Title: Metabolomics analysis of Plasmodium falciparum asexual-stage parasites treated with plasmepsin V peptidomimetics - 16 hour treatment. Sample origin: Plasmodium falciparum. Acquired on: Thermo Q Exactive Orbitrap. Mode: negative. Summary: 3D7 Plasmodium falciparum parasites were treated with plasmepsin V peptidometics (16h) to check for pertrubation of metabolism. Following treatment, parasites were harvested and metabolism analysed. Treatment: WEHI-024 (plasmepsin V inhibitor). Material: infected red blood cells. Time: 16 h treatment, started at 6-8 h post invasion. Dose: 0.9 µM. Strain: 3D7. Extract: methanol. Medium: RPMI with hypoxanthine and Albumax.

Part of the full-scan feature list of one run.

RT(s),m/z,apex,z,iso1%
612,190.010,3.3e5,-,-
614,455.931,3.5e5,-,-
618,576.967,5.0e5,1,17
618,554.985,4.8e5,1,13
618,660.950,3.5e5,1,23
619,130.087,6.0e6,1,7
622,237.046,7.3e5,-,-
623,449.020,3.8e5,-,-
623,366.041,3.1e5,-,-
624,471.002,6.8e5,1,14
625,405.030,1.1e6,-,-
626,344.059,3.2e5,-,-
626,533.003,3.1e5,-,-
627,237.124,7.2e5,-,-
627,427.039,3.2e5,-,-
627,164.035,3.0e5,-,-
628,365.038,2.9e6,-,-
628,237.066,1.1e6,-,-
628,709.103,3.9e5,1,36
629,259.073,2.0e7,1,9
629,299.066,4.6e6,1,10
629,343.056,2.4e6,-,-
629,277.084,8.9e5,1,15
629,237.072,8.4e5,-,-
630,689.430,7.2e6,1,39
630,497.172,5.6e6,1,23
630,475.190,4.9e6,1,20
630,519.154,1.8e6,1,21
630,603.137,8.8e5,1,23
630,735.272,3.9e5,1,15
630,463.260,3.3e5,1,20
631,237.091,1.6e8,1,9
631,299.092,4.0e6,1,11
631,303.063,1.2e6,1,14
631,257.058,5.0e5,-,-
631,757.256,5.0e5,1,24
631,259.129,3.3e5,-,-
632,915.599,2.1e6,1,49
633,237.052,1.1e6,-,-
633,625.120,5.6e5,-,-
634,731.084,3.0e5,-,-
638,487.306,4.0e5,-,-
646,178.072,4.1e5,1,8
647,100.986,3.7e6,-,-
647,514.325,3.3e6,-,-
648,130.087,6.1e6,1,7
650,214.070,3.6e5,-,-
650,515.328,9.2e5,1,19
650,170.080,3.8e5,1,8
654,612.798,9.5e5,-,-
654,312.914,7.1e5,-,-
655,440.861,9.2e5,-,-
657,100.986,3.3e6,-,-
658,400.868,2.8e6,1,6
658,334.896,1.8e6,1,4
658,506.832,8.1e5,1,9
658,718.763,3.9e5,1,10
658,930.692,3.9e5,-,-
659,294.904,1.9e6,-,-
659,347.886,1.3e6,1,7
659,367.882,9.8e5,-,-
659,824.727,8.0e5,1,12
659,484.850,4.3e5,1,8
670,546.823,3.5e5,-,-
671,148.044,2.3e6,1,6
671,188.036,3.5e5,-,-
672,232.026,3.0e5,-,-
674,124.991,6.5e5,1,2
675,203.083,1.2e6,-,-
692,100.986,1.9e6,-,-
699,222.098,3.3e5,-,-
710,166.054,1.9e6,-,-
717,149.046,7.5e5,-,-
724,116.072,1.4e6,-,-
727,177.041,4.6e6,1,7
727,87.009,3.5e5,-,-
732,87.009,3.4e5,-,-
739,114.056,1.0e6,1,6
740,290.088,1.9e6,1,13
741,236.078,6.1e5,1,10
748,287.052,1.5e6,1,12
751,135.030,2.3e6,1,4
751,100.986,7.7e5,-,-
765,179.056,1.1e7,1,6
765,308.013,5.6e5,1,13
765,383.122,3.0e5,1,21
766,180.067,4.1e6,1,10
766,202.049,1.3e6,1,9
766,242.041,7.8e5,1,12
766,201.038,4.0e5,-,-
767,631.394,3.2e5,1,65
774,211.001,1.1e6,1,6
775,100.986,5.7e5,-,-
776,177.041,1.8e6,1,7
783,290.088,1.7e6,-,-
783,312.070,3.0e5,1,13
787,165.041,2.6e6,1,5
793,204.913,4.8e5,-,-
800,253.093,4.4e5,1,12
801,368.038,5.9e5,1,12
804,346.056,4.4e6,1,11
805,318.077,6.8e5,1,14
808,165.020,2.3e6,1,9
808,121.030,3.7e5,-,-
810,684.086,5.6e5,1,27
810,96.970,2.9e5,-,-
811,540.052,1.6e6,-,-
812,662.103,9.0e6,1,26
814,541.055,3.5e5,-,-
816,195.051,2.4e7,1,7
816,203.054,4.5e5,-,-
817,377.130,1.0e6,1,14
817,219.028,3.8e5,-,-
818,698.081,4.0e5,1,23
818,211.001,3.2e5,-,-
819,96.970,3.2e6,-,-
820,181.072,1.4e7,1,7
820,255.005,3.2e5,-,-
820,239.031,3.1e5,-,-
821,98.967,1.8e6,-,-
825,134.895,5.8e5,-,-
826,96.970,7.8e6,-,-
826,165.041,1.5e6,-,-
827,290.981,3.0e5,-,-
828,318.096,3.1e5,-,-
830,217.048,4.5e7,1,7
830,96.970,1.0e7,1,2
830,94.925,3.0e5,-,-
831,228.099,3.0e5,-,-
832,373.209,8.5e5,1,25
833,92.928,4.2e5,-,-
833,246.057,4.0e5,-,-
835,108.902,1.2e6,-,-
835,96.970,1.1e7,-,-
835,98.967,4.6e6,-,-
835,110.899,8.4e5,-,-
835,258.764,2.9e5,-,-
836,330.077,3.6e5,-,-
837,275.054,1.0e7,1,9
837,245.078,6.2e5,1,10
837,197.808,4.3e5,-,-
837,195.811,3.5e5,-,-
838,166.028,8.4e5,1,7
838,132.868,3.7e5,-,-
839,239.077,4.6e5,1,7
840,88.040,4.4e5,-,-
841,261.138,2.9e6,1,16
842,172.831,5.3e5,-,-
842,168.836,4.7e5,-,-
843,169.834,3.6e5,-,-
844,215.033,1.4e7,1,8
844,487.306,1.1e7,1,27
844,96.970,1.1e7,-,-
844,713.476,4.3e6,1,42
844,130.051,1.8e6,1,6
844,275.087,8.1e5,1,14
844,170.833,6.9e5,-,-
844,134.865,3.8e5,-,-
845,88.040,1.1e6,-,-
845,166.039,6.8e5,-,-
845,417.965,5.2e5,1,16
845,174.828,3.0e5,-,-
846,272.089,1.0e6,1,10
846,380.009,7.8e5,1,16
846,651.117,4.9e5,1,29
847,306.076,6.5e7,1,12
847,328.059,4.2e5,1,9
848,134.926,3.6e5,-,-
849,344.033,2.7e6,1,12
849,613.162,7.4e5,1,28
849,306.040,5.4e5,-,-
849,309.075,3.8e5,-,-
849,152.535,1.6e6,-,-
852,203.995,5.3e5,-,-
853,130.062,4.5e6,1,5
853,88.040,2.1e6,1,3
856,299.088,3.0e5,-,-
857,168.018,9.3e5,1,6
858,230.019,6.0e5,1,6
858,334.126,5.0e5,1,14
859,154.062,5.8e6,1,8
859,118.051,2.0e6,1,5
859,298.115,8.3e5,1,12
859,182.059,5.3e5,1,8
860,244.059,1.6e6,1,7
866,531.255,5.1e5,1,27
872,406.966,6.2e5,1,15
872,146.058,4.7e5,-,-
872,247.094,3.8e5,-,-
872,146.036,3.3e5,-,-
874,146.046,5.0e7,1,6
874,128.035,2.9e6,1,6
874,331.055,1.2e6,1,13
874,239.968,1.1e6,1,6
874,321.914,9.1e5,1,8
874,369.011,7.5e5,1,11
874,102.056,6.8e5,1,4
874,598.382,3.9e5,1,33
874,421.870,3.0e5,-,-
875,184.002,6.2e6,1,5
